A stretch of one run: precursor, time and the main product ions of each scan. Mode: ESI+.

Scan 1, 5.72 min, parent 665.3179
peak_mz;norm. int.
71.0364;5.3
160.9496;5.7
335.2955;8.3
335.3287;10.0
335.3622;7.4
428.7102;7.2
466.1963;100.0
466.2586;6.7
496.2066;63.4
603.2805;29.2
633.2910;57.0

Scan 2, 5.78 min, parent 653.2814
peak_mz;norm. int.
56.0831;3.0
62.9793;3.2
164.0701;6.6
177.0238;3.8
210.1102;3.9
240.1228;7.8
251.1021;16.2
277.0814;60.1
414.1653;100.0
472.2070;6.3
498.1852;4.2
653.2769;7.4

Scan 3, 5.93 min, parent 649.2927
peak_mz;norm. int.
80.0802;3.4
88.1125;9.3
122.0961;4.1
154.1219;6.6
171.1493;18.7
175.0383;8.1
199.1438;16.9
207.0649;100.0
216.7613;4.0
217.1543;21.4
243.1327;7.2
248.8367;4.4
335.3264;8.4
335.3631;8.8
408.2020;4.3
423.2113;10.4
454.1925;3.6
524.6548;4.3
526.9677;4.3
571.8510;4.5
589.2670;7.3

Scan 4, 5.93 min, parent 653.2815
peak_mz;norm. int.
54.0846;3.3
69.0340;3.2
69.0590;3.2
77.9187;3.9
85.9351;3.3
104.9321;3.5
167.1064;5.1
274.0826;6.9
289.0815;100.0
291.0969;13.3
354.3203;4.5
394.1390;12.3
411.1656;11.4
426.1651;76.8
436.1503;8.7
484.1675;4.9
531.2246;12.2
551.3507;4.3
573.2312;7.9
603.2481;9.6
621.2545;23.6

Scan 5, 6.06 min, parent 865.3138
peak_mz;norm. int.
122.0965;100.0
150.0913;11.3
166.0863;2.5
281.1277;3.4
283.1442;2.2
313.1175;7.4
317.1122;9.0
370.1483;2.9
452.1813;23.5
478.1959;2.5
573.2698;17.3
581.2394;5.6
599.2504;19.1

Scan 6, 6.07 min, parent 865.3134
peak_mz;norm. int.
68.9195;3.0
122.0964;100.0
150.0912;11.9
166.0865;5.3
185.9613;3.1
240.0059;3.3
280.7594;3.3
281.1278;3.3
313.1176;4.8
317.1125;8.4
452.1806;24.0
567.3643;3.7
573.2731;15.3
581.2396;6.5
599.2500;18.1
777.2103;3.5
827.6088;3.4
846.8928;3.8

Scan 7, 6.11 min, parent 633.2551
peak_mz;norm. int.
122.0964;3.0
164.0703;12.5
341.1122;5.5
359.6516;2.0
373.1381;10.6
378.1807;43.2
395.1867;2.7
396.1912;100.0
404.1598;7.1
408.1917;11.1
422.1700;29.3
426.2038;14.9
452.1817;5.3
466.1573;2.9
496.1645;2.1
541.2470;11.4
559.2542;44.1
589.2681;3.2
603.2430;4.4

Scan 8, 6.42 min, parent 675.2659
peak_mz;norm. int.
51.8956;4.4
60.9651;4.6
82.9196;4.9
144.0831;4.7
151.0368;5.2
164.0699;26.8
335.3892;12.3
406.1752;14.5
418.1725;6.2
424.4217;6.2
429.9124;6.0
464.1796;15.9
476.1865;7.9
482.1931;78.3
494.1918;23.9
508.1709;100.0
512.1982;16.6
515.9316;5.5
520.1699;33.5
538.1810;50.7
629.2555;6.8
645.2525;59.2
657.2645;6.3
667.5471;5.8
675.2650;16.5

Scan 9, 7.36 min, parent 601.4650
peak_mz;norm. int.
54.9328;3.2
82.9153;5.4
98.0769;3.4
104.1343;3.0
121.0798;3.6
177.0881;100.0
181.0425;4.0
193.1196;35.1
207.0981;9.9
223.1290;5.6
295.1871;24.4
337.2343;38.7
367.2450;7.0
455.3313;31.2

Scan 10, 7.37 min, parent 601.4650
peak_mz;norm. int.
177.0880;100.0
193.1190;38.9
193.9528;3.7
207.0985;9.0
223.1298;7.9
295.1871;26.1
306.7770;3.7
311.2213;4.4
337.2343;31.4
341.3973;3.5
367.2458;6.0
455.3333;33.3
497.3759;4.3

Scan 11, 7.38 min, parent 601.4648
peak_mz;norm. int.
89.0600;3.4
144.8455;3.1
177.0880;100.0
193.1194;41.0
207.0989;7.6
221.2056;3.3
223.1299;7.1
281.8476;3.1
295.1874;30.9
311.2184;5.5
337.2342;37.4
367.2451;6.2
432.7332;3.5
455.3331;34.9
497.3808;4.3
547.2714;3.1
556.8864;3.2

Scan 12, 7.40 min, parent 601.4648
peak_mz;norm. int.
69.9990;2.6
89.8734;2.7
133.0859;2.4
166.1619;2.6
177.0880;100.0
193.1190;39.5
207.0985;8.2
223.1298;6.6
265.1760;3.1
295.1873;28.1
311.2185;3.5
312.1083;2.5
317.7011;2.6
337.2333;38.7
367.2434;7.1
455.3325;37.4
462.2323;2.8
497.3810;4.1

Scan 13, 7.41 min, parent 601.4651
peak_mz;norm. int.
107.8508;2.4
156.8630;2.7
177.0880;100.0
193.1192;39.6
207.0986;6.6
223.1301;7.4
265.1763;3.2
295.1873;27.0
311.2186;3.5
337.2335;32.5
367.2436;7.0
392.2821;2.5
455.3333;35.9
497.3760;5.7
598.8721;2.7

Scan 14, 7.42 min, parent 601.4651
peak_mz;norm. int.
102.1037;2.2
177.0880;100.0
193.1192;35.9
207.0986;9.4
223.1303;6.3
265.1735;3.1
295.1873;28.8
311.2178;4.4
337.2337;33.7
367.2447;6.0
381.8046;2.6
455.3338;36.7
497.3815;5.5

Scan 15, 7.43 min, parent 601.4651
peak_mz;norm. int.
59.0499;2.6
89.0602;2.4
177.0880;100.0
193.1193;39.1
207.0986;7.2
223.1297;7.9
265.1755;3.2
295.1870;30.2
311.2178;3.6
337.2343;35.9
367.2439;5.0
409.2890;3.3
455.3340;34.2
497.3802;3.1

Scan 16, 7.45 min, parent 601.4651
peak_mz;norm. int.
59.0498;3.8
177.0880;100.0
193.1193;37.0
207.0985;7.7
209.1500;2.1
223.1293;4.9
249.1456;2.3
295.1875;30.5
311.2174;4.7
337.2337;35.4
367.2432;5.8
409.2951;2.6
455.3340;34.1
497.3803;4.6

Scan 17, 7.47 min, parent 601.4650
peak_mz;norm. int.
59.0499;2.9
177.0881;100.0
193.1195;36.1
207.0987;5.8
223.1298;6.8
249.1448;2.1
265.1760;2.3
295.1877;27.8
311.2188;3.8
337.2344;33.3
367.2443;5.9
409.2893;2.1
455.3342;35.0
497.3822;2.8

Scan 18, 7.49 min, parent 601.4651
peak_mz;norm. int.
177.0881;100.0
193.1194;36.6
207.0988;11.5
223.1305;7.0
265.1765;2.5
295.1870;30.1
311.2183;3.1
337.2340;37.7
367.2451;6.9
409.2918;2.2
455.3336;41.5
497.3819;3.6

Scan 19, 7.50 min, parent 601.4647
peak_mz;norm. int.
177.0882;100.0
193.1195;34.3
207.0993;7.0
223.1302;7.6
265.1770;4.1
295.1873;28.0
311.2193;3.6
337.2340;32.1
367.2429;6.5
455.3341;30.3
497.3803;2.9

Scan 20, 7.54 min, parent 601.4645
peak_mz;norm. int.
177.0881;100.0
193.1194;30.8
207.0984;5.4
223.1301;6.5
265.1763;3.0
295.1872;27.3
311.2187;3.1
337.2340;33.8
367.2440;7.1
409.2898;2.6
455.3336;34.7
497.3773;4.7

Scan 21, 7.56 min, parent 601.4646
peak_mz;norm. int.
177.0880;100.0
193.1194;39.9
207.0986;9.0
209.1512;2.3
223.1297;9.1
249.1448;2.0
265.1760;2.7
295.1876;27.9
311.2173;3.3
337.2339;33.7
367.2444;7.7
409.2912;2.8
455.3329;35.2
497.3792;4.4

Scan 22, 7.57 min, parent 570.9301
peak_mz;norm. int.
88.0219;43.5
316.9290;100.0
334.9395;14.7
357.9555;7.6

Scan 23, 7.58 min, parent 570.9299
peak_mz;norm. int.
88.0219;39.2
316.9290;100.0
334.9395;15.0
357.9554;7.4

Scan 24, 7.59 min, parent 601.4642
peak_mz;norm. int.
177.0880;100.0
193.1194;36.0
207.0988;8.1
223.1300;7.9
265.1778;3.1
295.1873;28.1
311.2177;3.2
337.2340;32.9
367.2445;7.0
409.2915;2.1
455.3336;33.5
497.3796;4.2

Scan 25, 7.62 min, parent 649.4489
peak_mz;norm. int.
59.0498;3.8
131.1065;5.3
177.0881;94.5
193.1195;37.5
207.0987;52.3
223.1298;100.0
251.1249;2.6
253.1403;58.5
269.1717;8.6
283.1489;4.3
299.1826;6.7
339.2125;2.1
369.2241;5.8

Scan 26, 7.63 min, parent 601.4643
peak_mz;norm. int.
177.0881;100.0
193.1194;34.8
207.0985;7.9
223.1298;7.1
265.1778;2.8
295.1874;29.0
311.2187;3.5
337.2340;35.3
367.2458;6.4
409.2909;2.5
455.3334;34.0
497.3793;4.7

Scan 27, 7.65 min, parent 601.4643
peak_mz;norm. int.
177.0881;100.0
193.1194;35.0
207.0988;8.4
223.1301;7.3
265.1776;3.2
295.1872;28.6
311.2181;3.5
337.2339;34.9
367.2446;7.7
409.2922;2.1
455.3335;35.3
497.3789;3.9

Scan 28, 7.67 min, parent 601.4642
peak_mz;norm. int.
177.0881;100.0
193.1194;36.1
207.0987;6.9
223.1297;7.6
265.1768;3.1
295.1873;25.5
311.2185;3.5
337.2340;32.7
367.2444;6.2
455.3334;31.1
497.3807;3.7

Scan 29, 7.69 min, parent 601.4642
peak_mz;norm. int.
177.0880;100.0
193.1194;37.0
207.0987;8.6
223.1297;8.0
265.1756;2.8
295.1873;28.6
311.2188;3.9
337.2339;33.3
367.2445;7.1
409.2910;2.4
455.3332;33.2
497.3814;4.5

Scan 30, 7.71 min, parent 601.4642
peak_mz;norm. int.
177.0880;100.0
193.1194;36.7
207.0986;8.4
223.1298;7.3
265.1768;2.7
295.1873;28.2
311.2183;2.8
337.2340;32.9
367.2448;6.7
409.2922;2.3
455.3333;33.8
497.3798;3.9

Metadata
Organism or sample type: Selaginella kraussiana
Instrument: Orbitrap Fusion
Sample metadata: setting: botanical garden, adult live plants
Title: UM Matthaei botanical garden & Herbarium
